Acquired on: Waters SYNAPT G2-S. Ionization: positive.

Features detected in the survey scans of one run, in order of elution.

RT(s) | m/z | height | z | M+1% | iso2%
431 | 384.274 | 2.4e3 | - | - | -
431 | 377.229 | 2.0e3 | - | - | -
431 | 443.225 | 1.5e3 | - | - | -
436 | 342.264 | 6.0e3 | - | - | -
436 | 455.224 | 3.5e3 | - | - | -
436 | 366.262 | 3.2e3 | - | - | -
439 | 513.266 | 1.2e4 | - | - | -
439 | 279.232 | 4.8e3 | - | - | -
439 | 386.290 | 4.5e3 | - | - | -
442 | 416.316 | 1.4e4 | - | - | -
442 | 240.233 | 1.3e4 | - | - | -
442 | 271.188 | 2.2e3 | - | - | -
447 | 288.290 | 5.9e4 | - | - | -
447 | 495.255 | 1.8e3 | 1 | 25 | -
447 | 419.203 | 1.5e3 | - | - | -
451 | 237.148 | 4.3e3 | - | - | -
451 | 449.250 | 2.5e3 | - | - | -
455 | 493.276 | 2.6e3 | - | - | -
459 | 209.117 | 3.2e3 | - | - | -
467 | 350.254 | 2.3e3 | 1 | 28 | 15
475 | 268.263 | 1.2e4 | - | - | -
475 | 285.203 | 2.1e3 | - | - | -
479 | 258.279 | 1.1e4 | - | - | -
479 | 337.233 | 1.6e3 | - | - | -
483 | 337.105 | 2.1e4 | - | - | -
483 | 307.188 | 2.2e3 | - | - | -
487 | 139.988 | 3.4e3 | - | - | -
487 | 115.965 | 2.1e3 | - | - | -
491 | 359.240 | 6.1e3 | - | - | -
495 | 241.178 | 3.0e3 | - | - | -
498 | 332.331 | 2.2e4 | 1 | 27 | -
503 | 141.984 | 1.7e3 | - | - | -
506 | 235.169 | 2.9e3 | - | - | -
506 | 100.957 | 2.0e3 | - | - | -
515 | 365.135 | 9.6e4 | 1 | 18 | -
519 | 421.232 | 2.1e4 | - | - | -
519 | 269.209 | 1.2e4 | - | - | -
519 | 313.235 | 8.2e3 | - | - | -
519 | 399.250 | 5.8e3 | - | - | -
519 | 623.379 | 5.4e3 | - | - | -
519 | 625.365 | 4.2e3 | - | - | -
519 | 335.219 | 1.8e3 | - | - | -
523 | 566.329 | 2.1e4 | - | - | -
523 | 335.125 | 1.3e4 | 1 | 18 | -
523 | 536.645 | 1.2e4 | - | - | -
523 | 351.099 | 9.2e3 | 1 | 26 | -
523 | 610.355 | 5.0e3 | - | - | -
523 | 291.230 | 2.2e3 | - | - | -
526 | 724.954 | 1.8e4 | - | - | -
526 | 702.941 | 1.8e4 | - | - | -
526 | 683.404 | 1.2e4 | 1 | 39 | -
526 | 713.407 | 1.2e4 | - | - | -
526 | 746.968 | 1.2e4 | - | - | -
526 | 771.458 | 7.6e3 | 1 | 43 | -
526 | 522.303 | 6.6e3 | - | - | -
526 | 520.317 | 5.6e3 | - | - | -
526 | 769.481 | 4.8e3 | - | - | -
526 | 661.393 | 3.8e3 | - | - | -
526 | 149.024 | 1.7e3 | - | - | -
531 | 573.341 | 1.2e4 | - | - | -
531 | 617.367 | 6.0e3 | 1 | 31 | -
531 | 529.315 | 3.8e3 | - | - | -
535 | 485.289 | 1.0e4 | - | - | -
540 | 639.406 | 1.5e4 | - | - | -
540 | 283.224 | 1.0e4 | - | - | -
540 | 771.483 | 4.6e3 | 1 | 50 | -
540 | 327.250 | 4.4e3 | - | - | -
540 | 595.380 | 4.1e3 | - | - | -
540 | 766.528 | 2.3e3 | - | - | -
543 | 311.126 | 7.4e3 | - | - | -
543 | 313.213 | 4.1e3 | 1 | 21 | -
543 | 391.224 | 2.8e3 | - | - | -
548 | 309.203 | 2.3e4 | - | - | -
548 | 350.266 | 2.3e3 | - | - | -
555 | 297.240 | 4.2e4 | 1 | 17 | -
555 | 305.245 | 1.7e3 | - | - | -
560 | 341.266 | 6.8e4 | 1 | 18 | -
560 | 385.292 | 4.1e4 | - | - | -
560 | 429.318 | 1.8e4 | - | - | -
560 | 357.240 | 5.5e3 | - | - | -
560 | 473.345 | 3.6e3 | - | - | -
563 | 403.244 | 2.9e3 | - | - | -
563 | 427.244 | 2.2e3 | - | - | -
568 | 144.102 | 2.5e3 | 1 | 12 | -
571 | 311.255 | 5.1e4 | 1 | 15 | -
571 | 355.281 | 1.7e4 | 1 | 13 | -
571 | 170.097 | 5.9e3 | 1 | 21 | -
571 | 327.229 | 3.2e3 | - | - | -
571 | 356.284 | 3.2e3 | - | - | -
571 | 184.889 | 2.4e3 | - | - | -
571 | 371.255 | 2.0e3 | - | - | -
576 | 399.307 | 7.0e3 | 1 | 25 | -
576 | 443.334 | 5.8e3 | - | - | -
576 | 487.359 | 3.8e3 | - | - | -
576 | 337.235 | 3.6e3 | - | - | -
576 | 256.263 | 1.9e3 | - | - | -
576 | 301.075 | 1.7e3 | 1 | 22 | -
580 | 369.261 | 2.4e3 | - | - | -
580 | 171.150 | 2.1e3 | - | - | -
583 | 282.221 | 8.6e3 | 1 | 29 | -
588 | 325.271 | 7.1e3 | 1 | 20 | -
596 | 369.297 | 4.3e3 | - | - | -
600 | 550.627 | 9.5e3 | 1 | 38 | -
604 | 215.126 | 3.4e3 | - | - | -
608 | 284.295 | 2.1e3 | - | - | -
627 | 524.359 | 1.9e3 | - | - | -
632 | 430.913 | 1.7e3 | - | - | -
636 | 393.297 | 1.4e4 | - | - | -
636 | 217.105 | 5.7e3 | - | - | -
636 | 413.266 | 3.8e3 | 1 | 25 | -
636 | 429.239 | 3.5e3 | 1 | 30 | -
644 | 173.079 | 6.6e3 | - | - | -
663 | 457.270 | 2.6e3 | 1 | 28 | -
663 | 441.296 | 2.0e3 | - | - | -
683 | 229.141 | 5.0e3 | 1 | 23 | -
695 | 684.201 | 4.0e3 | 1 | 68 | 52
695 | 705.131 | 1.7e3 | 1 | 63 | -
703 | 610.183 | 1.1e4 | 1 | 58 | 43
727 | 273.167 | 2.6e3 | - | - | -
735 | 553.389 | 3.7e4 | - | - | -
735 | 685.432 | 4.6e3 | - | - | -
771 | 122.097 | 1.5e3 | - | - | -
775 | 125.083 | 2.9e3 | - | - | -
783 | 124.087 | 1.1e4 | - | - | -
786 | 213.111 | 1.6e3 | - | - | -
791 | 536.164 | 2.4e3 | - | - | -
791 | 165.114 | 2.2e3 | - | - | -
791 | 148.087 | 1.6e3 | - | - | -
791 | 102.128 | 1.6e3 | - | - | -
795 | 103.956 | 5.8e3 | - | - | -
795 | 194.117 | 2.9e3 | - | - | -
795 | 144.982 | 2.8e3 | - | - | -
795 | 105.954 | 2.6e3 | - | - | -
795 | 232.896 | 1.9e3 | - | - | -
795 | 734.808 | 1.9e3 | - | - | -
795 | 146.981 | 1.8e3 | - | - | -
799 | 118.087 | 8.2e3 | - | - | -
799 | 230.140 | 6.3e3 | - | - | -
799 | 140.068 | 3.7e3 | - | - | -
799 | 271.167 | 2.6e3 | - | - | -
799 | 247.167 | 1.7e3 | - | - | -
806 | 130.959 | 2.4e3 | - | - | -
806 | 122.964 | 1.9e3 | - | - | -
806 | 108.962 | 1.7e3 | - | - | -
811 | 131.930 | 2.1e3 | - | - | -
819 | 113.964 | 1.5e4 | 1 | 7 | -
823 | 137.988 | 1.2e4 | 1 | 9 | -
823 | 141.959 | 4.1e3 | - | - | -
827 | 190.933 | 4.3e3 | - | - | -
827 | 236.939 | 2.8e3 | - | - | -
827 | 158.962 | 2.5e3 | - | - | -
827 | 142.967 | 2.4e3 | - | - | -
827 | 117.935 | 2.3e3 | - | - | -
827 | 114.972 | 2.0e3 | - | - | -
827 | 191.941 | 1.9e3 | - | - | -
831 | 126.972 | 3.1e3 | - | - | -
831 | 130.967 | 2.1e3 | - | - | -
831 | 172.977 | 1.5e3 | - | - | -
839 | 208.944 | 2.0e3 | - | - | -
847 | 112.956 | 2.1e3 | - | - | -
